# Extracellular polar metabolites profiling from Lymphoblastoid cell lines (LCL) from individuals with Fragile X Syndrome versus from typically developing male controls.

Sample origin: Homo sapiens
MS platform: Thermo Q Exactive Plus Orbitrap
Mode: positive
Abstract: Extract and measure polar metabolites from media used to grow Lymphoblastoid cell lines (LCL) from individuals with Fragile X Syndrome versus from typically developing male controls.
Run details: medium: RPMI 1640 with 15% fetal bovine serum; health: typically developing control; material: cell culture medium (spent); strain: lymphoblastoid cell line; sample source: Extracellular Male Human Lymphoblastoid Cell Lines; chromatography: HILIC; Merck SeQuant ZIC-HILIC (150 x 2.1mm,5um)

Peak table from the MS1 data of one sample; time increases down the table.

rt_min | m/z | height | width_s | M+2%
3.25 | 118.086 | 4.9e5 | 88 | -
3.25 | 146.060 | 1.2e5 | 12 | -
3.25 | 247.107 | 1.0e5 | 20 | -
3.25 | 213.232 | 7.0e4 | 17 | -
3.25 | 256.300 | 6.6e4 | 22 | -
3.25 | 102.066 | 4.8e4 | 77 | -
3.25 | 168.138 | 4.8e4 | 49 | -
3.25 | 178.108 | 4.5e4 | 48 | -
3.25 | 184.133 | 3.8e4 | 17 | -
3.25 | 775.063 | 3.8e4 | 10 | -
3.25 | 189.123 | 3.7e4 | 12 | -
3.25 | 211.180 | 3.6e4 | 13 | -
3.27 | 191.053 | 9.0e4 | 20 | -
3.27 | 753.082 | 5.7e4 | 12 | -
3.27 | 140.143 | 3.8e4 | 12 | -
3.27 | 115.954 | 3.5e4 | 9 | -
3.30 | 124.052 | 2.8e5 | 14 | -
3.30 | 119.060 | 1.3e5 | 14 | -
3.30 | 96.045 | 1.2e5 | 52 | -
3.30 | 164.082 | 9.8e4 | 19 | -
3.30 | 168.102 | 6.5e4 | 62 | -
3.30 | 103.087 | 6.1e4 | 106 | -
3.30 | 203.081 | 6.0e4 | 35 | -
3.30 | 265.118 | 5.9e4 | 29 | -
3.30 | 165.077 | 4.9e4 | 84 | -
3.30 | 710.198 | 4.3e4 | 17 | -
3.30 | 448.362 | 3.5e4 | 20 | -
3.30 | 227.111 | 3.2e4 | 16 | -
3.30 | 174.131 | 2.9e4 | 12 | -
3.32 | 80.050 | 3.7e5 | 23 | -
3.32 | 251.102 | 4.4e4 | 35 | -
3.32 | 184.169 | 4.2e4 | 39 | -
3.32 | 130.164 | 4.1e4 | 35 | -
3.32 | 203.139 | 4.0e4 | 20 | -
3.32 | 186.124 | 3.7e4 | 28 | -
3.35 | 123.059 | 1.9e5 | 13 | -
3.35 | 123.061 | 9.6e4 | 12 | -
3.35 | 426.140 | 6.8e4 | 16 | -
3.35 | 151.086 | 6.4e4 | 91 | -
3.35 | 292.165 | 5.3e4 | 17 | -
3.35 | 205.108 | 4.1e4 | 13 | -
3.35 | 229.118 | 3.7e4 | 10 | -
3.35 | 228.102 | 3.2e4 | 9 | -
3.37 | 164.093 | 7.9e4 | 80 | -
3.37 | 179.073 | 7.6e4 | 30 | -
3.37 | 237.134 | 7.4e4 | 19 | -
3.37 | 240.142 | 4.1e4 | 35 | -
3.37 | 130.098 | 4.0e4 | 39 | -
3.37 | 327.300 | 3.8e4 | 39 | -
3.39 | 97.040 | 3.2e5 | 13 | -
3.39 | 139.098 | 1.7e5 | 17 | -
3.39 | 235.119 | 8.1e4 | 17 | -
3.39 | 330.165 | 7.3e4 | 29 | -
3.39 | 289.086 | 6.4e4 | 13 | -
3.39 | 184.108 | 5.4e4 | 25 | -
3.39 | 191.093 | 5.1e4 | 85 | -
3.39 | 152.107 | 3.7e4 | 25 | -
3.39 | 314.269 | 3.4e4 | 20 | -
3.39 | 315.112 | 3.4e4 | 14 | -
3.39 | 75.094 | 3.3e4 | 19 | -
3.39 | 168.157 | 2.9e4 | 13 | -
3.39 | 154.134 | 2.6e4 | 22 | -
3.42 | 81.045 | 3.0e5 | 255 | -
3.42 | 150.058 | 1.6e5 | 16 | -
3.42 | 186.112 | 8.2e4 | 74 | -
3.42 | 168.090 | 8.1e4 | 14 | -
3.42 | 272.185 | 8.0e4 | 20 | -
3.42 | 375.223 | 4.7e4 | 19 | -
3.42 | 113.103 | 4.2e4 | 71 | -
3.42 | 167.085 | 4.2e4 | 10 | -
3.42 | 206.084 | 3.8e4 | 20 | -
3.42 | 213.123 | 3.5e4 | 12 | -
3.42 | 344.075 | 3.3e4 | 19 | -
3.42 | 146.081 | 3.2e4 | 14 | -
3.44 | 86.060 | 3.7e5 | 41 | -
3.44 | 160.097 | 1.2e5 | 17 | -
3.44 | 161.082 | 4.3e4 | 26 | -
3.44 | 113.060 | 3.1e4 | 10 | -
3.47 | 250.093 | 5.2e4 | 10 | -
3.47 | 263.081 | 5.2e4 | 65 | -
3.47 | 196.097 | 4.7e4 | 26 | -
3.47 | 322.139 | 4.1e4 | 9 | -
3.49 | 126.066 | 3.6e5 | 19 | -
3.49 | 290.102 | 2.0e5 | 28 | -
3.49 | 170.117 | 6.9e4 | 103 | -
3.49 | 108.056 | 5.4e4 | 82 | -
3.49 | 182.092 | 3.7e4 | 7 | -
3.49 | 198.149 | 3.4e4 | 10 | -
3.49 | 532.353 | 2.9e4 | 13 | -
3.52 | 263.096 | 3.9e5 | 19 | -
3.52 | 218.139 | 4.2e4 | 16 | -
3.52 | 214.971 | 3.1e4 | 9 | -
3.54 | 148.097 | 1.1e5 | 20 | -
3.54 | 161.096 | 4.0e4 | 38 | -
3.54 | 88.095 | 4.0e4 | 10 | -
3.54 | 199.108 | 3.8e4 | 29 | -
3.54 | 149.096 | 3.0e4 | 25 | -
3.56 | 130.086 | 1.4e5 | 22 | -
3.56 | 74.099 | 5.1e4 | 33 | -
3.56 | 189.113 | 4.3e4 | 52 | -
3.56 | 113.112 | 3.9e4 | 54 | -
3.56 | 611.184 | 2.8e4 | 10 | -
3.59 | 146.980 | 4.7e5 | 12 | -
3.59 | 70.066 | 3.9e5 | 96 | -
3.59 | 197.103 | 1.8e5 | 16 | -
3.59 | 233.092 | 6.9e4 | 17 | -
3.59 | 88.079 | 4.8e4 | 9 | -
3.59 | 235.080 | 3.3e4 | 12 | -
3.59 | 159.168 | 3.2e4 | 13 | -
3.59 | 133.134 | 2.7e4 | 9 | -
3.61 | 154.086 | 9.0e4 | 33 | -
3.61 | 119.090 | 3.1e4 | 9 | -
3.64 | 178.119 | 5.0e4 | 30 | -
3.64 | 85.040 | 4.4e4 | 42 | -
3.64 | 149.071 | 4.2e4 | 17 | -
3.64 | 178.097 | 4.0e4 | 33 | -
3.64 | 291.105 | 4.0e4 | 19 | -
3.64 | 99.075 | 3.2e4 | 17 | -
3.66 | 134.060 | 4.2e5 | 6 | -
3.66 | 176.143 | 4.4e4 | 7 | -
3.66 | 165.102 | 4.3e4 | 10 | -
3.66 | 154.912 | 3.9e4 | 15 | -
3.66 | 155.093 | 3.9e4 | 17 | -
3.66 | 140.143 | 3.8e4 | 19 | -
3.66 | 206.154 | 3.5e4 | 17 | -
3.66 | 214.099 | 3.4e4 | 20 | -
3.66 | 287.080 | 3.1e4 | 16 | -
3.66 | 160.152 | 2.9e4 | 14 | -
3.68 | 126.055 | 5.0e4 | 39 | -
3.68 | 213.160 | 4.8e4 | 71 | -
3.68 | 154.123 | 4.6e4 | 86 | -
3.68 | 148.112 | 3.1e4 | 7 | -
3.68 | 168.138 | 2.9e4 | 12 | -
3.71 | 194.117 | 2.4e5 | 139 | -
3.71 | 120.044 | 7.4e4 | 16 | -
3.71 | 420.331 | 4.7e4 | 62 | -
3.71 | 150.091 | 4.7e4 | 48 | -
3.71 | 212.164 | 4.0e4 | 20 | -
3.71 | 167.118 | 3.9e4 | 22 | -
3.71 | 186.008 | 3.0e4 | 10 | -
3.73 | 121.040 | 2.2e5 | 20 | -
3.73 | 120.056 | 1.4e5 | 17 | -
3.73 | 195.076 | 6.0e4 | 20 | -
3.73 | 184.097 | 5.3e4 | 25 | -
3.73 | 93.045 | 2.9e4 | 13 | -
3.76 | 266.138 | 4.3e4 | 17 | -
3.76 | 174.131 | 3.5e4 | 12 | -
3.76 | 135.080 | 3.4e4 | 14 | -
3.78 | 170.087 | 3.4e5 | 16 | -
3.78 | 271.074 | 6.0e4 | 20 | -
3.78 | 339.264 | 5.2e4 | 35 | -
3.78 | 123.068 | 4.5e4 | 19 | -
3.80 | 106.065 | 9.6e4 | 16 | -
3.80 | 162.102 | 6.9e4 | 77 | -
3.80 | 173.088 | 5.6e4 | 9 | -
3.80 | 84.045 | 5.5e4 | 68 | -
3.80 | 200.128 | 5.4e4 | 78 | -
3.80 | 216.123 | 5.3e4 | 35 | -
3.80 | 133.079 | 5.1e4 | 75 | -
3.80 | 111.044 | 4.7e4 | 51 | -
3.80 | 164.107 | 4.5e4 | 65 | -
3.80 | 163.112 | 4.2e4 | 48 | -
3.80 | 134.117 | 3.6e4 | 25 | -
3.83 | 186.076 | 1.4e5 | 17 | -
3.83 | 272.258 | 6.4e4 | 107 | -
3.83 | 204.123 | 5.0e4 | 51 | -
3.83 | 551.630 | 3.8e4 | 13 | -
3.85 | 171.078 | 4.3e5 | 13 | -
3.85 | 196.077 | 3.7e5 | 14 | -
3.85 | 347.140 | 1.6e5 | 13 | -
3.85 | 195.081 | 1.3e5 | 10 | -
3.85 | 244.154 | 1.1e5 | 26 | -
3.85 | 193.097 | 1.0e5 | 14 | -
3.85 | 153.077 | 9.7e4 | 25 | -
3.85 | 183.186 | 6.8e4 | 40 | -
3.85 | 172.112 | 6.2e4 | 22 | -
3.85 | 231.251 | 5.8e4 | 14 | -
3.85 | 337.139 | 5.6e4 | 10 | -
3.85 | 89.108 | 5.2e4 | 127 | -
3.85 | 163.133 | 4.9e4 | 39 | -
3.85 | 181.133 | 4.7e4 | 25 | -
3.88 | 154.061 | 2.8e5 | 23 | -
3.88 | 230.247 | 1.7e5 | 27 | -
3.88 | 154.097 | 1.5e5 | 127 | -
3.88 | 185.201 | 1.1e5 | 17 | -
3.88 | 193.108 | 6.6e4 | 123 | -
3.88 | 165.139 | 5.7e4 | 113 | -
3.88 | 313.175 | 5.5e4 | 52 | -
3.88 | 690.214 | 5.4e4 | 27 | -
3.88 | 106.053 | 5.3e4 | 110 | -
3.88 | 160.133 | 4.8e4 | 29 | -
3.88 | 212.212 | 4.5e4 | 83 | -
3.88 | 99.100 | 4.2e4 | 20 | -
3.88 | 680.479 | 4.0e4 | 12 | -
3.88 | 98.073 | 3.9e4 | 14 | -
3.88 | 191.085 | 3.6e4 | 16 | -
3.90 | 170.091 | 2.4e5 | 13 | -
3.90 | 152.065 | 1.5e5 | 25 | -
3.90 | 170.100 | 1.0e5 | 10 | -
3.90 | 143.081 | 8.2e4 | 72 | -
